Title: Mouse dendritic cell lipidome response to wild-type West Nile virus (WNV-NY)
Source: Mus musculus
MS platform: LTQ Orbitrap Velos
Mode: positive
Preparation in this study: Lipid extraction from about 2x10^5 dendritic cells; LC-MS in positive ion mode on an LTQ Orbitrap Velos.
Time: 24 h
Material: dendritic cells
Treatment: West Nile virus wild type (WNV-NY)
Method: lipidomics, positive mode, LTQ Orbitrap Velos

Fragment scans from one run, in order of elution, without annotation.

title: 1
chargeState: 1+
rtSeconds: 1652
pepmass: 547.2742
MZ: [529.5961,530.4974,459.3724,489.2949,434.0934,535.8193,503.4331,457.8823,341.1631,502.4796]
relInt: [100,43,32,28,18,16,16,11,11,10]

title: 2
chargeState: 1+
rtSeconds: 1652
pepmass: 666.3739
MZ: [621.3147,509.1890,433.1574,453.1260,279.1167,223.0534,271.2076,565.2529,335.1800,215.1444]
relInt: [100,52,24,22,22,17,11,9,8,7]

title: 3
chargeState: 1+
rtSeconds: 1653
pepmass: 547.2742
MZ: [529.3071,530.2228,489.3807,195.1171,267.7715,488.3795,475.3894,502.3015,414.4606,501.2796]
relInt: [100,77,41,27,26,22,21,20,20,18]

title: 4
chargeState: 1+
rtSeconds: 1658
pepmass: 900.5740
MZ: [621.3311,844.5061,565.3181,882.6437,622.4808,883.5244,624.5166,847.8751,760.8463,880.3970]
relInt: [100,75,39,37,37,36,31,30,29,26]

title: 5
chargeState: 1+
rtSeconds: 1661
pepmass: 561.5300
MZ: [544.5051,281.2300,505.1986,282.3440,543.5948,526.5972,451.2481,331.0388,264.1468,506.1864]
relInt: [100,89,54,36,35,25,25,18,15,12]

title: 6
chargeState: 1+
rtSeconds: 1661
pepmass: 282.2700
MZ: [282.2719,265.2449,247.2348,110.1053,245.2292,280.2609,138.1331,230.2375,154.1100,223.2313]
relInt: [100,23,15,3,3,3,2,2,2,2]

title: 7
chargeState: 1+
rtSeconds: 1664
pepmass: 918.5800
MZ: [638.3581,639.3678,637.5002,901.1777,379.0737,896.4393,882.7117,581.3255,609.3704,901.9005]
relInt: [100,81,35,32,6,6,6,6,5,5]

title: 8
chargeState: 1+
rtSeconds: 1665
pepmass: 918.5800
MZ: [638.3896,639.3916,637.4169,901.8572,900.4539,281.2411,901.1017,910.2712,887.7982,821.9620]
relInt: [100,99,32,10,8,8,6,4,4,3]

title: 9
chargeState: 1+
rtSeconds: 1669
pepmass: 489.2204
MZ: [489.2182,377.0942,433.1574,321.0309,283.0890,147.0217,117.0105,235.1121,236.1143,219.1179]
relInt: [100,54,42,22,13,6,6,4,4,4]

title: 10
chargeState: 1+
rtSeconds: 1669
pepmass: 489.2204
MZ: [433.1433,377.0781,283.0469,432.2127,471.4284,434.1099]
relInt: [100,60,7,4,3,2]

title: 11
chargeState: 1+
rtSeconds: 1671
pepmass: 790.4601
MZ: [511.1874,302.2087,455.2963,605.6096,471.2108,773.1061,772.3020,343.2161,773.7616,512.0447]
relInt: [100,52,7,6,5,4,3,3,3,3]

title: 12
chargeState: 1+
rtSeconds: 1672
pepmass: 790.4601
MZ: [511.2169,302.2565,455.2183,605.7050,773.4976,650.5420,772.7805,343.1896,471.1465,512.1949]
relInt: [100,40,7,7,4,3,3,2,2,2]

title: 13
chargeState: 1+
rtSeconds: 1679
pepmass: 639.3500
MZ: [583.2532,527.1904,582.2499,526.1874,394.0930,395.0943,393.0895,337.0257,338.0289,433.1570]
relInt: [100,23,23,11,7,6,4,3,3,2]

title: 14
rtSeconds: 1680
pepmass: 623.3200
MZ: [623.3217,434.1602,433.1574,435.1628,147.1178,244.9992,378.0972,377.0950,148.1212,321.0300]
relInt: [100,39,20,19,8,6,4,4,4,2]

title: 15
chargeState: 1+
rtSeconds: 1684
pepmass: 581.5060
MZ: [525.1846,393.0898,337.0263,469.1216,239.0486,147.1181,295.1121,189.1657,413.0550,351.1743]
relInt: [100,52,31,18,6,6,4,2,1,1]

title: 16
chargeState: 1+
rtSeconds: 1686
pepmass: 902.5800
MZ: [603.6022,885.8170,508.4348,884.6298,623.3926,889.1729,592.2065,300.1473,302.0080,684.7238]
relInt: [100,47,36,35,33,28,26,26,24,22]

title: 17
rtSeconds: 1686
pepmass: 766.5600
MZ: [431.2375,375.1744,487.3004,319.1117,184.0758,625.5240,621.8846,226.8958,238.0990,257.1450]
relInt: [100,99,31,4,3,3,2,2,2,2]

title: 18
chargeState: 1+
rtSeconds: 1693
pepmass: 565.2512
MZ: [509.1635,335.1850,309.3072,271.1727,547.5121,281.2387,453.1774,279.1064,509.7841,327.3647]
relInt: [100,14,10,10,9,7,6,6,4,3]

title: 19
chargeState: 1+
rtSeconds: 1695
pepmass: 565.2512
MZ: [509.2134,335.2416,271.2007,281.2846,309.3746,453.1799,547.4348,279.1494,241.2310,215.0781]
relInt: [100,13,10,8,8,6,5,5,5,4]

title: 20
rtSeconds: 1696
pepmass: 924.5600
MZ: [906.3762,907.2303,890.6382,645.6188,644.4957,913.9634,706.6829,852.0514,864.3862,879.5055]
relInt: [100,67,67,60,55,53,43,42,35,32]

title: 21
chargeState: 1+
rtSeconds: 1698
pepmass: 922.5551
MZ: [643.4191,286.2535,904.7637,590.8889,506.2720,880.0420,591.6954,746.8766,865.2361,920.3459]
relInt: [100,53,47,15,14,12,12,11,11,9]

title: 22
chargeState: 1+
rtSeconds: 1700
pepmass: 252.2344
MZ: [234.2756,233.1941,163.1210,235.1897,140.0635,152.0896,123.1139,135.1022,164.1364,150.1669]
relInt: [100,25,8,7,6,5,5,5,5,4]

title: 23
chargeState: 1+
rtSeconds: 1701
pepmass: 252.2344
MZ: [234.2024,233.2415,235.1785,109.0397,243.1528,135.0623,152.0404,164.1591,137.1221,177.1372]
relInt: [100,28,9,8,6,6,6,5,5,5]

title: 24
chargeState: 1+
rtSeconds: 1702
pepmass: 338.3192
MZ: [321.3170,267.1963,320.2645,225.9207,240.0630,303.3343,212.1652,242.0733,249.1704,296.2566]
relInt: [100,58,55,27,22,20,16,15,14,11]

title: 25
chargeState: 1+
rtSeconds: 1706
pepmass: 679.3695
MZ: [550.0825,662.5314,661.5354,494.2702,647.2319,517.3719,400.1806,539.2269,619.4447,567.3468]
relInt: [100,99,78,60,28,28,26,23,21,21]

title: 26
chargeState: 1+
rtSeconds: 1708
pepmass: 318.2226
MZ: [301.3152,263.2630,300.2672,203.2271,217.1676,163.1669,149.1754,121.1534,241.1652,206.1228]
relInt: [100,36,34,14,12,8,8,8,7,7]

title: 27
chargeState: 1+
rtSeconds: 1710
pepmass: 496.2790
MZ: [479.3937,478.3599,302.2998,216.9907,226.2021,424.3727,355.3635,406.3225,184.0489,440.2681]
relInt: [100,25,25,21,16,7,6,5,5,4]

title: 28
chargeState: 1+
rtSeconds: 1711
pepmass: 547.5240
MZ: [280.2943,268.2815,529.4305,530.4822,354.3218,487.2191,491.2628,311.0892,459.3191,427.4229]
relInt: [100,47,30,24,15,12,11,7,7,7]

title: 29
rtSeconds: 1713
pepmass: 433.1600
MZ: [377.0889,321.0106,335.1889,279.1132,415.4192,416.3857,245.0150,215.1675,223.0433,224.0989]
relInt: [100,22,13,12,6,6,5,5,5,5]

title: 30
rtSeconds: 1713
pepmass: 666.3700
MZ: [621.3148,509.1891,565.2518,335.1795,279.1164,271.2076,453.1261,283.2654,117.0919,215.1433]
relInt: [100,24,21,10,5,4,2,2,2,1]

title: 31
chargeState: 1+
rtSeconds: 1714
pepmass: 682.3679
MZ: [581.2471,525.1841,393.0887,637.3096,228.1973,337.0258,130.0876,469.1226,147.1183,673.3176]
relInt: [100,34,20,14,11,10,4,4,2,2]

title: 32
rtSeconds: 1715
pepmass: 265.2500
MZ: [247.2330,123.1180,95.0855,99.0475,103.9756,109.1005]
relInt: [100,57,54,50,49,48]

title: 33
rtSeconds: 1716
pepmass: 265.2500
MZ: [247.2263,246.2406,245.2083,95.1008,165.2117,163.2073,109.1463,149.1174,110.1130,164.1907]
relInt: [100,12,8,7,6,6,5,5,5,4]

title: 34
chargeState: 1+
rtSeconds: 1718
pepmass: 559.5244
MZ: [280.2469,503.3313,263.2076,524.5150,542.4887,245.3044,416.4775,280.8722,504.3080,412.9659]
relInt: [100,19,17,15,14,10,7,7,4,4]

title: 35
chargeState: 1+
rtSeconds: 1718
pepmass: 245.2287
MZ: [175.1736,161.1517,189.2023,133.1096,147.1307,163.1528,149.1043,203.2043,121.0441,135.1327]
relInt: [100,91,70,54,54,47,43,35,31,26]

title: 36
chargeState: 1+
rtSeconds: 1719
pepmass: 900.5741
MZ: [621.3955,865.6683,509.8748,558.4240,418.2826,629.2614,503.0390,637.2163,844.2797,805.8864]
relInt: [100,31,26,21,21,21,18,18,15,13]

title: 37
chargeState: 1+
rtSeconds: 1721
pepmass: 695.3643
MZ: [639.4137,678.5813,311.2912,677.5781,463.8608,621.3635,416.3058,605.4879,635.3700,417.0388]
relInt: [100,80,60,43,38,34,28,28,26,22]

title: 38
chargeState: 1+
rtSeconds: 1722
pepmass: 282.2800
MZ: [265.2492,247.2438,264.2595,246.2269,212.1716,163.1333,149.1155,170.1544,226.2056,184.1829]
relInt: [100,51,13,5,3,3,3,3,3,3]

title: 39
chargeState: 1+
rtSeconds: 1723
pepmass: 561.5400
MZ: [280.2446,282.2450,544.5252,281.2556,505.2628,543.5909,263.2769,526.4861,450.1628,504.4738]
relInt: [100,54,33,28,18,18,16,9,7,5]

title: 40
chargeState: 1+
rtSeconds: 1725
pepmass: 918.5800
MZ: [637.2709,638.3170,639.3429,311.2126,900.2687,874.4023,581.3344,640.6780,283.2520,862.2322]
relInt: [100,68,55,13,9,6,5,4,4,4]

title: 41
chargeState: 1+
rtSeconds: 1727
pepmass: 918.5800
MZ: [637.4771,638.4708,639.3977,901.7875,901.1345,311.2172,883.6781,581.4110,640.4490,858.0947]
relInt: [100,79,78,20,17,12,9,7,7,5]

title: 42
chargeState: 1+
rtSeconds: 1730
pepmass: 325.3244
MZ: [307.3310,289.3096,151.1959,123.1278,251.2032,165.1819,169.1830,267.3314,197.1915,308.2604]
relInt: [100,70,24,18,15,15,12,12,11,11]

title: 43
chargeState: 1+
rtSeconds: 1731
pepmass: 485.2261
MZ: [429.1358,485.2207,241.1412,271.1632,335.1462,373.0946,417.1352,215.0802,279.0811,430.1567]
relInt: [100,12,12,11,9,6,5,3,3,2]

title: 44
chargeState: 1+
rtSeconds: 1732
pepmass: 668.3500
MZ: [639.3579,623.3954,433.1651,583.3083,622.4399,387.2872,640.0989,612.4029]
relInt: [100,24,10,4,3,3,3,2]

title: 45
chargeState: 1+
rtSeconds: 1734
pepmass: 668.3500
MZ: [639.3332,623.3464,433.1384,583.3023,622.5245,387.1803,640.2601,612.3976]
relInt: [100,22,10,4,4,4,2,2]

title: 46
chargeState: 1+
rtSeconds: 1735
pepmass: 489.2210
MZ: [433.1949,377.0996,471.3711,335.2942,432.1406,472.3605,434.2423,401.0310,480.7876,271.2841]
relInt: [100,49,7,4,4,3,3,2,2,1]

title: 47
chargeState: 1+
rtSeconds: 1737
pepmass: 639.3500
MZ: [583.2538,527.1907,582.2507,526.1884,433.1579,394.0934,395.0950,331.1333,387.1967,393.0903]
relInt: [100,25,24,11,7,7,7,5,5,4]

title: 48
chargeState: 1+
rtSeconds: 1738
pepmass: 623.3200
MZ: [623.3221,434.1605,435.1632,433.1575,147.1181,377.0945,244.9997,148.1214,378.0968,295.1112]
relInt: [100,20,10,10,3,2,2,2,2,1]

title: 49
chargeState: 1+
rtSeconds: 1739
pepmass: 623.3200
MZ: [567.2921,417.1438,566.3445,511.2377,434.1976,510.2551,433.1578,435.2013,337.1821,272.2009]
relInt: [100,52,41,36,32,21,19,11,9,9]

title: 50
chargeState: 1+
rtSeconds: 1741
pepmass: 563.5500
MZ: [282.2622,554.9197,545.4802,281.2847,507.1728,283.2595,546.4003,280.2972,475.3355,491.4530]
relInt: [100,12,10,9,8,6,6,5,4,4]

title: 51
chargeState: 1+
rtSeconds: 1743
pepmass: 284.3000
MZ: [267.2314,249.2439,266.2592,248.2291,247.2008,172.2021,158.1072,171.2172,200.1782,228.2448]
relInt: [100,51,16,9,6,6,3,3,2,2]

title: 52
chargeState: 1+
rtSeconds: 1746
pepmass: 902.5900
MZ: [603.5627,623.4430,311.2348,866.6405,893.3068,884.4099,669.2381,885.4927,846.6498,551.1002]
relInt: [100,82,46,44,39,33,30,30,28,22]

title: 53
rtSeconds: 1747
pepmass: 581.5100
MZ: [525.1844,393.0897,337.0263,469.1217,147.1181,239.0487,295.1120,189.1654,413.0582,227.0485]
relInt: [100,66,50,27,11,10,5,3,2,2]

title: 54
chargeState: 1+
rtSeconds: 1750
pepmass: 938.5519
MZ: [681.9214,921.5771,901.7882,660.7034,903.5728,875.7921,804.8616,384.1737,890.1237,531.5249]
relInt: [100,72,68,62,55,52,47,45,45,40]

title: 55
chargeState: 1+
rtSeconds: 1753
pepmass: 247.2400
MZ: [149.1067,135.1021,163.1250,177.1783,191.2001,121.0892,165.1441,151.1480,95.0798,205.1499]
relInt: [100,96,76,67,58,46,25,22,21,20]

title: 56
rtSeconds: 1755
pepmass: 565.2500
MZ: [509.2445,335.1305,271.1725,297.0984,453.1356,279.1395,215.1202,547.4764,309.2632,241.2743]
relInt: [100,21,11,6,6,6,5,4,3,3]

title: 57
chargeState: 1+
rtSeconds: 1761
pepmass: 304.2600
MZ: [287.1826,286.1724,269.2268,234.1588,248.2478,177.1484,268.2546,258.1890,233.2528,188.2071]
relInt: [100,40,37,19,14,13,12,9,9,8]

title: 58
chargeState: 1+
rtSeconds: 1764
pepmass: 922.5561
MZ: [904.8674,775.6591,905.8573,866.6290,710.4265,427.1423,893.6483,477.4411,581.4024,680.2106]
relInt: [100,35,34,26,18,18,16,16,16,16]

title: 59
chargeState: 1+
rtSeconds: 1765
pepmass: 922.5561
MZ: [905.6600,643.4512,887.6512,642.3881,903.9222,287.0100,838.2677,863.1368,623.5647,283.1048]
relInt: [100,77,36,34,31,29,27,24,24,23]

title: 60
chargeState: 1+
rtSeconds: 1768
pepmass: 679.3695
MZ: [661.4630,662.4323,621.5575,635.4644,670.4647,493.4654,358.0959,345.0595,180.1330,505.3058]
relInt: [100,67,63,44,30,27,26,24,23,20]

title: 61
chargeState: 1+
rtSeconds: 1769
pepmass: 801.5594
MZ: [219.0919,784.4716,728.4353,203.1003,560.2944,783.0792,616.3956,781.6747,504.3125,672.2859]
relInt: [100,39,11,6,4,3,2,2,1,1]

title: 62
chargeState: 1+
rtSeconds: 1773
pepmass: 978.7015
MZ: [961.6930,283.2601,415.2914,679.5406,960.4032,917.7179,327.3386,353.2695,767.6100,591.5063]
relInt: [100,74,10,6,4,4,3,2,2,2]

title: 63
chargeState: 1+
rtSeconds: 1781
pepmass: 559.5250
MZ: [542.5490,280.2442,524.5530,504.2435,416.4843,263.3037,525.5837,402.4442,433.2217,541.4233]
relInt: [100,44,25,10,8,8,6,6,5,4]

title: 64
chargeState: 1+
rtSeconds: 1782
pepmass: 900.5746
MZ: [621.3516,844.6096,509.2343,883.9121,619.3835,476.4874,484.3496,559.0872,587.8359,565.3092]
relInt: [100,47,14,11,11,11,10,9,8,8]

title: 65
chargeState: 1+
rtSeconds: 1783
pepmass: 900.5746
MZ: [621.3499,844.5936,879.1586,622.2551,790.8766,882.6713,603.5076,891.2104,883.7870,630.5793]
relInt: [100,74,33,27,25,25,21,20,20,14]

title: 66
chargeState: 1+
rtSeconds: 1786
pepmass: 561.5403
MZ: [280.2144,544.5413,282.2426,281.2809,526.5715,543.5071,505.1676,282.9854,263.1989,325.3361]
relInt: [100,34,27,18,14,13,9,9,7,6]

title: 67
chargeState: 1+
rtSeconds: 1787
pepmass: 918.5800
MZ: [637.3489,638.3367,639.3730,883.5326,581.5439,582.3577,311.3351,280.3311,901.7867,283.2985]
relInt: [100,29,28,3,2,2,2,2,2,2]

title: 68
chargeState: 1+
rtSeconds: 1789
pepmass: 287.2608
MZ: [177.0690,160.9777,224.9678,125.0007,97.0059,98.9854,162.9746,111.0217,222.9714,245.2676]
relInt: [100,7,5,5,4,3,3,3,3,2]

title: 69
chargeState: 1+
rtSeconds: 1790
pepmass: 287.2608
MZ: [269.2693,177.0367,231.1981,227.1935,177.9497,215.2215,241.2354,255.2380,245.0722,205.1161]
relInt: [100,88,21,15,14,11,9,9,8,7]

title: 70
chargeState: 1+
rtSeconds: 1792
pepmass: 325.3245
MZ: [307.3283,253.2397,280.2328,235.2191,289.3128,217.2053,293.3254,151.1484,165.1284,123.1084]
relInt: [100,83,72,65,56,46,33,25,23,22]

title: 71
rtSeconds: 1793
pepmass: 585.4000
MZ: [220.1795,219.1761,221.1826,311.2967,133.0872,163.1129,177.1137,164.1160,103.0399,134.0900]
relInt: [100,91,40,8,8,4,3,3,2,2]

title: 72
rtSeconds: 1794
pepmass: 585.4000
MZ: [220.1059,219.1206,221.1058,568.4340,567.3892,311.3135,512.2894,511.2113,529.2717,455.3430]
relInt: [100,79,41,14,4,4,3,2,2,2]

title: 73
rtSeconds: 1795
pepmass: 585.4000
MZ: [220.1051,219.1193,221.1022,568.4522,567.5995,512.2637,511.2634,311.2095,456.2284,455.2287]
relInt: [100,80,43,11,3,3,3,2,2,2]

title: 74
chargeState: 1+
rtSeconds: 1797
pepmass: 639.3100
MZ: [583.2529,527.1899,639.3168,582.2505,433.1573,526.1880,331.1330,387.1963,394.0929,395.0943]
relInt: [100,25,23,21,16,10,10,7,6,5]

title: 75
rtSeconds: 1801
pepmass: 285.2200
MZ: [267.2113,225.1103,243.1187,123.0853,197.2003,253.2612,268.3188,249.2346,203.1452,211.1638]
relInt: [100,80,62,56,34,34,27,24,23,19]

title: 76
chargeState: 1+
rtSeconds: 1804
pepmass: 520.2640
MZ: [503.2976,502.4724,511.6616,501.7583,457.4291,512.3824,504.1469,283.2766,488.5366,311.3838]
relInt: [100,20,17,11,5,5,4,4,4,4]

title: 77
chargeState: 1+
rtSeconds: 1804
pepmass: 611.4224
MZ: [499.2439,555.3066,356.0735,355.0722,443.1802,149.0458,285.0125,221.0859,299.0614,469.0967]
relInt: [100,30,16,13,11,4,4,4,3,3]

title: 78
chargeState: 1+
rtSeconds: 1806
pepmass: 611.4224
MZ: [555.3288,356.0872,499.2922,355.1087,538.3257,593.8053,510.4016,482.3913,556.2360,372.1562]
relInt: [100,13,10,10,6,4,2,2,2,1]

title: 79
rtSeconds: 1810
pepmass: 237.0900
MZ: [116.9691,195.0379,134.9797,237.0861,152.9904,159.0163]
relInt: [100,78,13,5,4,1]

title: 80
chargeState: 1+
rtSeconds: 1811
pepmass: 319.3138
MZ: [263.1302,301.2443,151.0863,302.2323,259.2745,249.2710,163.1511,191.1267,235.2115,207.1530]
relInt: [100,70,24,15,8,7,6,6,6,6]

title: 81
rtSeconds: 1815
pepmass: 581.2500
MZ: [581.2482,525.1846,393.0895,337.0262,469.1223,239.0484,147.1182,295.1118,189.1655]
relInt: [100,47,16,7,5,2,1,1,1]

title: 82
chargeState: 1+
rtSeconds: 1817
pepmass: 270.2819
MZ: [158.1392,215.2138,216.2028,252.2893,197.2070,234.2529,253.2259,213.2350,177.1439,123.0336]
relInt: [100,69,31,11,6,5,5,2,2,2]

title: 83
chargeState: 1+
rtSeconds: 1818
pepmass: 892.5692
MZ: [581.2478,637.3108,525.1826,256.2657,284.2691,283.2661,393.0888,892.5760,285.2712,469.1158]
relInt: [100,39,21,18,10,10,6,3,3,2]

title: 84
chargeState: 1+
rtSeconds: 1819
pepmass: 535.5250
MZ: [280.2584,256.2667,519.0699,263.1771,503.0573,281.0430,527.1650,245.1907,283.2983,517.4824]
relInt: [100,23,14,9,6,5,4,4,2,2]

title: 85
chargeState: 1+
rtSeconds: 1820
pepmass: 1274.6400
MZ: [637.3218,638.2876,581.2352,582.1810,525.1603,526.2458,582.9342,639.3935,669.2701,470.1617]
relInt: [100,93,45,31,9,9,3,3,2,2]

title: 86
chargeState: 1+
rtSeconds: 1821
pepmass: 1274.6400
MZ: [637.3009,638.2892,582.2220,581.3061,525.2698,526.1996,469.0835,639.1424,337.9870,669.3936]
relInt: [100,99,46,43,21,9,8,4,3,3]

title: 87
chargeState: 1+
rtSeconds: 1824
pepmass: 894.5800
MZ: [639.3398,638.3656,637.4000,582.5459,581.2582,877.8512,583.3086,885.5582,711.6200,819.5479]
relInt: [100,75,28,4,2,1,1,1,1,1]

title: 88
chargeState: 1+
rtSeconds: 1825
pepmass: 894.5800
MZ: [639.3550,638.3497,637.3704,582.2180,583.4935,640.2783,876.7024,581.4434,282.9192]
relInt: [100,89,29,4,3,1,1,1,1]

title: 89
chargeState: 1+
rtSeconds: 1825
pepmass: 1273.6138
MZ: [637.2979,581.2437,525.1500,638.0392,469.1362]
relInt: [100,44,11,4,3]

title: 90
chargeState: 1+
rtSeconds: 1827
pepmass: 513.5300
MZ: [257.2568,256.2957,258.2439,504.9390]
relInt: [100,56,56,1]

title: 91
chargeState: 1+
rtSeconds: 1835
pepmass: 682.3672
MZ: [581.2479,637.3107,525.1824,393.0883,283.1483,256.2606,430.2409,206.0582,458.1955,291.0520]
relInt: [100,59,13,3,3,2,2,2,2,1]

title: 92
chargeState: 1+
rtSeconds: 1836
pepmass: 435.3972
MZ: [171.1379,418.4112,154.1128,417.3675,400.4145,379.1602,171.8499,109.1097,419.2688,154.8657]
relInt: [100,79,42,7,4,2,2,2,2,1]

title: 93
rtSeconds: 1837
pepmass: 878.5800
MZ: [623.4554,622.3427,579.6068,605.6931,621.3900,689.0640,822.0001,577.6437,861.7672,853.0410]
relInt: [100,85,19,18,16,14,13,12,11,8]

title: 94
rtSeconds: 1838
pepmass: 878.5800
MZ: [623.4095,622.4121,621.5016,860.3984,861.7864,605.7505,579.7086,624.3085,593.5212,856.9340]
relInt: [100,63,21,21,18,17,11,10,8,7]

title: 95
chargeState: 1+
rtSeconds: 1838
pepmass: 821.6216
MZ: [566.4503,565.4487,201.0456,550.4919,611.9232,262.0441,694.1741,135.1479,645.1436,791.1926]
relInt: [100,82,71,57,55,48,47,44,43,41]

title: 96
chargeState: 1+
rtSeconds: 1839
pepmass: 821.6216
MZ: [550.6130,566.4186,694.3857,565.6155,548.6802,564.5376,549.5754,256.2242,524.5786,766.4720]
relInt: [100,84,69,64,40,40,37,37,31,31]

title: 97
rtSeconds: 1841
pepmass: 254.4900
MZ: [217.8858,222.7947,247.0907,129.9821,94.9509]
relInt: [100,98,98,95,92]

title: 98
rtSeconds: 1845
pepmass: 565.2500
MZ: [565.2551,509.1904,279.1167,271.2078,335.1795,453.1266,297.1275,223.0533,219.1760,215.1448]
relInt: [100,57,28,26,20,20,17,16,16,16]

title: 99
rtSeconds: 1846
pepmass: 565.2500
MZ: [509.1751,335.1382,309.2948,347.2199,281.2234,453.2021,271.1949,346.1624,547.4282,279.0398]
relInt: [100,12,11,8,7,7,6,6,5,4]

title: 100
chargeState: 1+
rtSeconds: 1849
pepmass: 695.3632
MZ: [639.3437,311.3639,677.4079,675.2710,440.2375,637.3620,522.3773,498.3868,671.3546,686.6175]
relInt: [100,81,66,49,46,43,32,29,27,26]
